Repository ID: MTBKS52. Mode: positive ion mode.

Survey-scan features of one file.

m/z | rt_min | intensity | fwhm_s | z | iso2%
141.961 | 3.08 | 4.2e1 | 17 | - | -
100.508 | 3.09 | 1.3e1 | 16 | - | -
112.960 | 3.10 | 1.3e1 | 13 | - | -
169.984 | 3.12 | 1.5e1 | 7 | - | -
229.154 | 3.14 | 4.1e1 | 6 | - | -
186.962 | 3.15 | 3.6e1 | 6 | - | -
114.975 | 3.15 | 1.2e1 | 7 | - | -
143.964 | 3.16 | 9.3e0 | 5 | - | -
145.931 | 3.19 | 1.2e1 | 9 | - | -
353.085 | 3.22 | 3.1e1 | 3 | - | -
484.057 | 3.22 | 1.7e1 | 4 | - | -
307.169 | 3.23 | 2.6e1 | 5 | - | -
165.057 | 3.23 | 1.2e1 | 3 | - | -
139.031 | 3.23 | 1.0e1 | 4 | - | -
563.246 | 3.26 | 2.4e1 | 3 | - | -
727.221 | 3.26 | 1.4e1 | 3 | - | -
110.020 | 3.26 | 1.1e1 | 7 | - | -
112.961 | 3.28 | 1.2e1 | 3 | - | -
186.959 | 3.29 | 3.9e1 | 14 | - | -
114.971 | 3.29 | 1.5e1 | 2 | - | -
169.979 | 3.29 | 1.3e1 | 5 | - | -
115.966 | 3.30 | 1.6e1 | 11 | - | -
597.149 | 3.30 | 9.1e0 | 4 | - | -
236.949 | 3.31 | 1.3e1 | 6 | - | -
117.937 | 3.31 | 1.4e1 | 3 | - | -
156.972 | 3.31 | 1.4e1 | 5 | - | -
141.960 | 3.32 | 3.9e1 | 18 | - | -
171.995 | 3.35 | 1.5e1 | 5 | - | -
757.234 | 3.35 | 1.1e1 | 5 | - | -
232.171 | 3.36 | 1.8e1 | 3 | - | -
599.163 | 3.37 | 4.7e1 | 4 | - | -
581.142 | 3.37 | 2.4e1 | 6 | - | -
111.985 | 3.37 | 2.0e1 | 4 | - | -
469.140 | 3.37 | 1.1e1 | 3 | - | -
159.967 | 3.38 | 9.1e0 | 4 | - | -
743.211 | 3.39 | 1.5e1 | 3 | - | -
551.925 | 3.40 | 1.8e1 | 3 | - | -
171.993 | 3.43 | 1.0e1 | 4 | - | -
156.965 | 3.43 | 9.1e0 | 4 | - | -
111.020 | 3.44 | 3.7e1 | 24 | - | -
141.961 | 3.46 | 3.9e1 | 24 | - | -
114.970 | 3.46 | 1.2e1 | 3 | - | -
115.968 | 3.46 | 1.2e1 | 5 | - | -
110.020 | 3.47 | 1.0e1 | 10 | - | -
145.934 | 3.48 | 1.3e1 | 5 | - | -
154.989 | 3.49 | 1.5e1 | 8 | - | -
627.156 | 3.52 | 2.2e1 | 3 | - | -
159.964 | 3.52 | 1.2e1 | 4 | - | -
143.962 | 3.52 | 1.1e1 | 10 | - | -
114.968 | 3.54 | 1.4e1 | 6 | - | -
743.208 | 3.56 | 4.1e1 | 3 | - | -
111.984 | 3.56 | 1.4e1 | 4 | - | -
112.959 | 3.58 | 1.2e1 | 5 | - | -
438.183 | 3.59 | 2.7e1 | 4 | - | -
295.131 | 3.59 | 1.3e1 | 3 | - | -
139.023 | 3.59 | 1.1e1 | 6 | - | -
115.967 | 3.59 | 1.1e1 | 5 | - | -
681.080 | 3.60 | 3.7e1 | 3 | - | -
1184.289 | 3.60 | 2.1e1 | 4 | - | -
1216.220 | 3.61 | 3.8e1 | 3 | - | -
349.186 | 3.61 | 1.8e1 | 3 | - | -
685.071 | 3.61 | 1.4e1 | 3 | - | -
675.099 | 3.61 | 1.4e1 | 4 | - | -
564.149 | 3.62 | 2.5e1 | 3 | - | -
924.137 | 3.62 | 1.5e1 | 3 | - | -
581.883 | 3.62 | 1.1e1 | 4 | - | -
437.185 | 3.63 | 2.5e1 | 6 | - | -
112.017 | 3.64 | 1.7e1 | 11 | - | -
130.157 | 3.64 | 1.8e1 | 4 | - | -
177.058 | 3.65 | 4.1e1 | 4 | - | -
111.023 | 3.66 | 3.6e1 | 4 | - | -
295.166 | 3.66 | 2.6e1 | 3 | - | -
114.974 | 3.66 | 1.1e1 | 7 | - | -
159.967 | 3.68 | 1.4e1 | 6 | - | -
156.965 | 3.69 | 1.2e1 | 3 | - | -
154.991 | 3.70 | 1.2e1 | 6 | - | -
171.995 | 3.70 | 1.0e1 | 8 | - | -
110.019 | 3.70 | 1.1e1 | 14 | - | -
743.215 | 3.71 | 4.9e1 | 4 | 1 | -
401.164 | 3.71 | 4.5e1 | 3 | - | -
117.936 | 3.72 | 1.1e1 | 5 | - | -
115.969 | 3.73 | 1.1e1 | 3 | - | -
114.970 | 3.75 | 1.4e1 | 8 | - | -
111.982 | 3.75 | 1.6e1 | 4 | - | -
115.965 | 3.77 | 1.4e1 | 10 | - | -
245.189 | 3.78 | 2.5e1 | 3 | - | -
596.167 | 3.79 | 3.1e1 | 3 | - | -
634.569 | 3.79 | 2.7e1 | 7 | - | -
619.122 | 3.79 | 2.4e1 | 5 | - | -
586.762 | 3.79 | 1.7e1 | 3 | - | -
171.992 | 3.79 | 1.3e1 | 3 | - | -
600.119 | 3.80 | 3.0e1 | 5 | - | -
924.647 | 3.80 | 2.8e1 | 5 | - | -
1764.444 | 3.80 | 2.8e1 | 3 | - | -
615.151 | 3.80 | 2.6e1 | 6 | - | -
1740.431 | 3.80 | 2.4e1 | 3 | - | -
610.619 | 3.80 | 1.2e1 | 3 | - | -
338.547 | 3.81 | 4.5e1 | 5 | - | -
675.089 | 3.81 | 3.8e1 | 6 | - | -
1218.212 | 3.81 | 3.6e1 | 3 | - | -
924.633 | 3.81 | 3.2e1 | 4 | - | -
615.140 | 3.81 | 1.8e1 | 5 | - | -
1795.854 | 3.81 | 1.7e1 | 3 | - | -
445.159 | 3.81 | 1.4e1 | 3 | - | -
561.125 | 3.81 | 1.2e1 | 3 | 1 | -
340.546 | 3.81 | 9.1e0 | 5 | - | -
339.554 | 3.81 | 2.1e1 | 5 | - | -
111.022 | 3.82 | 3.7e1 | 6 | - | -
794.140 | 3.82 | 1.6e1 | 2 | - | -
676.094 | 3.85 | 1.4e1 | 6 | - | -
614.152 | 3.86 | 3.9e1 | 3 | - | -
186.956 | 3.86 | 3.5e1 | 4 | - | -
1216.228 | 3.86 | 4.3e1 | 3 | - | -
318.036 | 3.86 | 2.1e1 | 3 | - | -
629.127 | 3.87 | 1.9e1 | 4 | - | -
139.024 | 3.87 | 9.1e0 | 4 | - | -
600.111 | 3.88 | 3.9e1 | 3 | 2 | -
288.194 | 3.88 | 1.0e1 | 3 | - | -
330.551 | 3.89 | 2.6e1 | 2 | - | -
310.041 | 3.89 | 1.3e1 | 3 | - | -
1130.313 | 3.90 | 1.9e1 | 3 | - | -
110.020 | 3.90 | 1.3e1 | 5 | - | -
773.219 | 3.90 | 1.1e1 | 4 | - | -
115.963 | 3.91 | 1.2e1 | 7 | - | -
209.151 | 3.92 | 3.6e1 | 4 | - | -
663.086 | 3.92 | 2.2e1 | 3 | - | -
333.036 | 3.92 | 2.1e1 | 4 | - | -
637.620 | 3.92 | 1.1e1 | 3 | - | -
447.092 | 3.93 | 2.6e1 | 5 | - | -
710.093 | 3.93 | 1.4e1 | 3 | - | -
616.356 | 3.93 | 1.3e1 | 4 | - | -
332.534 | 3.93 | 1.2e1 | 3 | - | -
333.043 | 3.94 | 2.9e1 | 5 | - | -
970.666 | 3.94 | 2.0e1 | 2 | - | -
762.044 | 3.94 | 8.5e0 | 3 | - | -
182.979 | 3.96 | 9.1e0 | 4 | - | -
640.273 | 3.97 | 1.9e1 | 3 | 1 | -
114.968 | 3.97 | 1.3e1 | 4 | - | -
156.964 | 3.97 | 1.0e1 | 7 | - | -
757.222 | 3.97 | 4.2e1 | 3 | - | -
117.937 | 3.97 | 1.2e1 | 7 | - | -
110.019 | 3.97 | 1.0e1 | 4 | - | -
169.979 | 3.98 | 1.6e1 | 3 | - | -
186.959 | 4.00 | 3.7e1 | 17 | - | -
112.959 | 4.00 | 1.3e1 | 6 | - | -
337.057 | 4.01 | 4.4e1 | 4 | - | -
596.166 | 4.01 | 3.2e1 | 4 | - | -
145.934 | 4.01 | 1.5e1 | 8 | - | -
159.971 | 4.02 | 1.0e1 | 6 | - | -
171.995 | 4.03 | 1.1e1 | 7 | - | -
115.963 | 4.03 | 1.1e1 | 5 | - | -
516.305 | 4.04 | 1.1e1 | 2 | - | -
900.140 | 4.05 | 2.7e1 | 3 | - | -
619.569 | 4.05 | 1.5e1 | 2 | - | -
330.550 | 4.06 | 3.8e1 | 3 | - | -
659.094 | 4.07 | 2.7e1 | 3 | - | -
445.109 | 4.07 | 2.6e1 | 3 | - | -
531.589 | 4.07 | 2.0e1 | 2 | - | -
926.217 | 4.08 | 2.3e1 | 3 | - | -
1294.195 | 4.08 | 4.5e1 | 2 | - | -
141.963 | 4.09 | 3.6e1 | 4 | - | -
115.965 | 4.10 | 1.1e1 | 6 | - | -
503.033 | 4.12 | 2.3e1 | 4 | - | -
1035.240 | 4.14 | 1.2e1 | 4 | - | -
826.115 | 4.14 | 4.9e1 | 4 | - | -
827.110 | 4.14 | 4.4e1 | 4 | - | -
310.037 | 4.15 | 1.7e1 | 3 | - | -
1182.225 | 4.16 | 4.7e1 | 3 | - | -
1390.260 | 4.16 | 2.9e1 | 3 | - | -
529.143 | 4.16 | 1.0e1 | 4 | - | -
597.123 | 4.16 | 8.8e0 | 5 | - | -
717.046 | 4.16 | 8.1e0 | 7 | - | -
1151.299 | 4.17 | 4.7e1 | 3 | - | -
619.076 | 4.17 | 4.6e1 | 2 | 1 | -
1185.249 | 4.17 | 2.0e1 | 2 | - | -
310.032 | 4.17 | 1.9e1 | 3 | - | -
696.136 | 4.17 | 1.7e1 | 3 | - | -
143.961 | 4.17 | 1.0e1 | 7 | - | -
592.265 | 4.17 | 9.1e0 | 6 | - | -
591.606 | 4.18 | 1.8e1 | 4 | - | -
803.199 | 4.18 | 9.1e0 | 5 | - | -
139.025 | 4.19 | 1.1e1 | 4 | - | -
181.051 | 4.19 | 4.6e1 | 4 | - | -
186.960 | 4.19 | 3.2e1 | 11 | - | -
159.103 | 4.19 | 1.8e1 | 4 | - | -
112.963 | 4.19 | 9.1e0 | 10 | - | -
665.092 | 4.20 | 1.9e1 | 4 | - | -
577.153 | 4.22 | 1.3e1 | 4 | - | -
757.216 | 4.23 | 2.0e1 | 4 | - | -
655.192 | 4.24 | 3.0e1 | 3 | - | -
612.162 | 4.25 | 2.5e1 | 9 | - | -
159.966 | 4.25 | 1.2e1 | 10 | - | -
237.190 | 4.26 | 3.8e1 | 3 | - | -
111.984 | 4.27 | 1.7e1 | 3 | - | -
529.044 | 4.28 | 3.8e1 | 4 | - | -
581.162 | 4.28 | 2.2e1 | 2 | - | -
115.965 | 4.28 | 1.6e1 | 5 | - | -
435.225 | 4.30 | 9.1e0 | 4 | - | -
636.239 | 4.30 | 2.8e1 | 3 | - | -
563.209 | 4.30 | 1.5e1 | 4 | - | -
